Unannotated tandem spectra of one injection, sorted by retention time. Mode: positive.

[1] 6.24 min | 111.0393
pico 74.9810 intens. 302
pico 88.0246 intens. 840
pico 92.9866 intens. 422
pico 97.0310 intens. 999
pico 102.9911 intens. 372
pico 105.0159 intens. 387
pico 108.9562 intens. 271

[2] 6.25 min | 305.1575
pico 130.9988 intens. 59
pico 178.1307 intens. 26
pico 208.0606 intens. 34
pico 209.0665 intens. 32
pico 231.8724 intens. 46
pico 240.1341 intens. 41
pico 243.2029 intens. 49
pico 249.0004 intens. 39
pico 257.1414 intens. 71
pico 257.1902 intens. 49
pico 258.1417 intens. 43
pico 260.2218 intens. 39
pico 275.1523 intens. 169
pico 276.1552 intens. 150
pico 277.1598 intens. 66
pico 286.9363 intens. 34
pico 289.2159 intens. 35
pico 293.1644 intens. 127
pico 294.1840 intens. 37
pico 303.1497 intens. 50
pico 303.2011 intens. 86
pico 305.1574 intens. 999

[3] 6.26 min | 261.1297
pico 95.0847 intens. 37
pico 98.0365 intens. 22
pico 99.0324 intens. 23
pico 109.0991 intens. 22
pico 121.1067 intens. 25
pico 178.0871 intens. 9
pico 183.1751 intens. 18
pico 201.1930 intens. 25
pico 219.1916 intens. 23
pico 220.1863 intens. 8
pico 238.8101 intens. 6
pico 239.1336 intens. 32
pico 241.1385 intens. 16
pico 247.1738 intens. 5
pico 248.1804 intens. 16
pico 251.0781 intens. 14
pico 256.1812 intens. 21
pico 257.1393 intens. 40
pico 261.1308 intens. 999

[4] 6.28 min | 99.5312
pico 79.0182 intens. 538
pico 88.0226 intens. 999
pico 97.0305 intens. 818

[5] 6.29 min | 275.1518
pico 139.1315 intens. 53
pico 152.0582 intens. 139
pico 183.0749 intens. 155
pico 183.1647 intens. 40
pico 189.0431 intens. 166
pico 207.0489 intens. 48
pico 222.8818 intens. 142
pico 227.2013 intens. 453
pico 233.0642 intens. 79
pico 239.1360 intens. 311
pico 248.9336 intens. 96
pico 249.0625 intens. 81
pico 250.9774 intens. 132
pico 251.0733 intens. 168
pico 251.0959 intens. 157
pico 257.1382 intens. 247
pico 257.9658 intens. 104
pico 266.9536 intens. 262
pico 275.1539 intens. 999

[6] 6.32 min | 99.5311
pico 79.0209 intens. 369
pico 88.0235 intens. 999
pico 95.9352 intens. 162
pico 97.0259 intens. 577

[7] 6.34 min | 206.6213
pico 81.0719 intens. 160
pico 92.9839 intens. 152
pico 98.9778 intens. 243
pico 112.0860 intens. 128
pico 119.0029 intens. 228
pico 121.0993 intens. 145
pico 123.1157 intens. 226
pico 131.0006 intens. 521
pico 131.0400 intens. 194
pico 134.9429 intens. 188
pico 137.1334 intens. 66
pico 143.0711 intens. 45
pico 149.0115 intens. 532
pico 161.0816 intens. 209
pico 167.0214 intens. 854
pico 174.0554 intens. 203
pico 185.0254 intens. 252
pico 186.1074 intens. 412
pico 195.1161 intens. 999
pico 204.1253 intens. 209

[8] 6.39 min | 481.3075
pico 85.1026 intens. 199
pico 89.0613 intens. 271
pico 99.0464 intens. 187
pico 154.1224 intens. 179
pico 218.0947 intens. 153
pico 223.1251 intens. 158
pico 233.0747 intens. 164
pico 243.1163 intens. 250
pico 260.0424 intens. 162
pico 270.2641 intens. 156
pico 275.1219 intens. 150
pico 292.8962 intens. 170
pico 328.7321 intens. 158
pico 329.1929 intens. 231
pico 337.6797 intens. 204
pico 376.3069 intens. 155
pico 412.2865 intens. 167
pico 450.5504 intens. 178
pico 469.2338 intens. 162
pico 479.2922 intens. 139
pico 479.7542 intens. 156
pico 481.3096 intens. 999

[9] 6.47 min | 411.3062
pico 93.0696 intens. 121
pico 117.0881 intens. 97
pico 239.0644 intens. 92
pico 261.1757 intens. 94
pico 279.1469 intens. 80
pico 290.8489 intens. 81
pico 314.8562 intens. 72
pico 321.2104 intens. 75
pico 352.8672 intens. 69
pico 354.0071 intens. 89
pico 355.2120 intens. 71
pico 369.2472 intens. 65
pico 372.8382 intens. 82
pico 385.1738 intens. 110
pico 386.4623 intens. 131
pico 389.1727 intens. 76
pico 391.8602 intens. 75
pico 395.1075 intens. 64
pico 405.9678 intens. 85
pico 409.2842 intens. 149
pico 409.3146 intens. 79
pico 411.3083 intens. 999

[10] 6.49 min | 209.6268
pico 85.1003 intens. 508
pico 95.0844 intens. 164
pico 97.9922 intens. 171
pico 98.1061 intens. 310
pico 107.0840 intens. 208
pico 122.1080 intens. 126
pico 123.1154 intens. 74
pico 131.0021 intens. 575
pico 134.0130 intens. 149
pico 149.0100 intens. 848
pico 167.0226 intens. 999
pico 189.1135 intens. 253
pico 190.0354 intens. 238
pico 191.1809 intens. 198
pico 198.1208 intens. 746
pico 203.0609 intens. 235
pico 208.1099 intens. 260

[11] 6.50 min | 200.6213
pico 100.9889 intens. 80
pico 103.0738 intens. 259
pico 109.0996 intens. 353
pico 111.1160 intens. 174
pico 123.1155 intens. 112
pico 131.0018 intens. 999
pico 149.0131 intens. 651
pico 154.0486 intens. 152
pico 165.9207 intens. 209
pico 167.0211 intens. 785
pico 174.0564 intens. 224
pico 180.1043 intens. 244
pico 180.1317 intens. 99
pico 183.0787 intens. 201
pico 186.0926 intens. 239
pico 189.1154 intens. 646
pico 194.0405 intens. 328
pico 198.1181 intens. 614
pico 199.1195 intens. 253

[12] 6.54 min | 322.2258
pico 151.1224 intens. 184
pico 188.0999 intens. 308
pico 220.0971 intens. 438
pico 229.0124 intens. 265
pico 233.9236 intens. 331
pico 241.9151 intens. 377
pico 242.9043 intens. 427
pico 243.8614 intens. 300
pico 263.2004 intens. 188
pico 267.1589 intens. 208
pico 277.0994 intens. 999
pico 287.2365 intens. 527
pico 289.8848 intens. 281
pico 299.1133 intens. 269
pico 299.8977 intens. 292
pico 301.1680 intens. 246
pico 306.2534 intens. 277
pico 307.1371 intens. 238
pico 313.1503 intens. 154
pico 319.1766 intens. 177

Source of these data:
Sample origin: Homo sapiens
Mass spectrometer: maXis
Study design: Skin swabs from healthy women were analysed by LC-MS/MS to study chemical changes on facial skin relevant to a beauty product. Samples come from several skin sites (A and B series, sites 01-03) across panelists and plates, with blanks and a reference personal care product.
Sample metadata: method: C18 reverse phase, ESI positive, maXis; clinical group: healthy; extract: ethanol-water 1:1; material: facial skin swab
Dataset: Shiseido skin samples
Keywords: skin, beauty products
